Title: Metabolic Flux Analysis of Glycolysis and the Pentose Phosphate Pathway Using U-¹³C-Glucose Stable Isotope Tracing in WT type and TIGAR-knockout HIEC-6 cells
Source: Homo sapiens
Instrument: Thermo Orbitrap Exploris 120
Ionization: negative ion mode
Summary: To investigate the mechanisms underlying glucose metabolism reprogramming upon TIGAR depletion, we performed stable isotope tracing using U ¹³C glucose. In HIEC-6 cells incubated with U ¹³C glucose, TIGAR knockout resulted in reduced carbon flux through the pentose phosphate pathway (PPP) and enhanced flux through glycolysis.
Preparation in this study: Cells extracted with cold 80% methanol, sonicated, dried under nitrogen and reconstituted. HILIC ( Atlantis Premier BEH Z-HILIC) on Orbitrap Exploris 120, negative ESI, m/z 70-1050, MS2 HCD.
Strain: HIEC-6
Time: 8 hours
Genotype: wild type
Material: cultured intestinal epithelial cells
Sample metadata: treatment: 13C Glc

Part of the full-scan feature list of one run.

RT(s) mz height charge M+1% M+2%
319 148.0496 1.9e5 - - -
319 181.9762 1.0e6 1 9 15
319 231.0986 6.6e5 - - -
319 132.0487 5.3e5 - - -
319 170.0344 2.9e5 - - -
319 318.0766 1.8e5 - - -
319 167.9668 1.5e6 1 19 -
319 166.9603 9.1e5 - - -
319 352.0232 6.0e5 1 23 29
319 116.9209 4.6e5 - - -
319 195.0510 4.4e5 - - -
319 138.9493 4.4e5 - - -
319 540.0357 4.4e5 - - -
319 71.0138 3.8e5 - - -
319 314.1189 3.7e5 - - -
319 218.9423 3.3e5 - - -
319 373.0078 2.9e5 - - -
319 228.9446 2.9e5 - - -
319 195.0331 2.3e5 - - -
319 187.9758 2.2e5 - - -
319 562.0176 2.0e5 - - -
319 156.9599 2.0e5 - - -
319 141.9877 1.9e5 - - -
319 382.1216 1.8e5 - - -
319 109.9340 1.6e5 - - -
319 542.0310 1.6e5 - - -
320 191.0197 1.2e6 - - -
320 349.0187 1.2e6 1 10 35
320 262.9846 1.2e6 1 10 22
320 104.0628 1.1e6 - - -
320 371.9983 9.5e5 - - -
320 98.0247 9.3e5 1 10 22
320 105.0661 6.1e5 - - -
320 228.9607 4.7e5 - - -
320 163.9657 4.6e5 - - -
320 361.0515 4.4e5 1 26 -
320 137.9653 4.0e5 - - -
320 563.0154 3.6e5 1 42 -
320 543.0402 2.6e5 1 33 -
320 565.0220 2.5e5 - - -
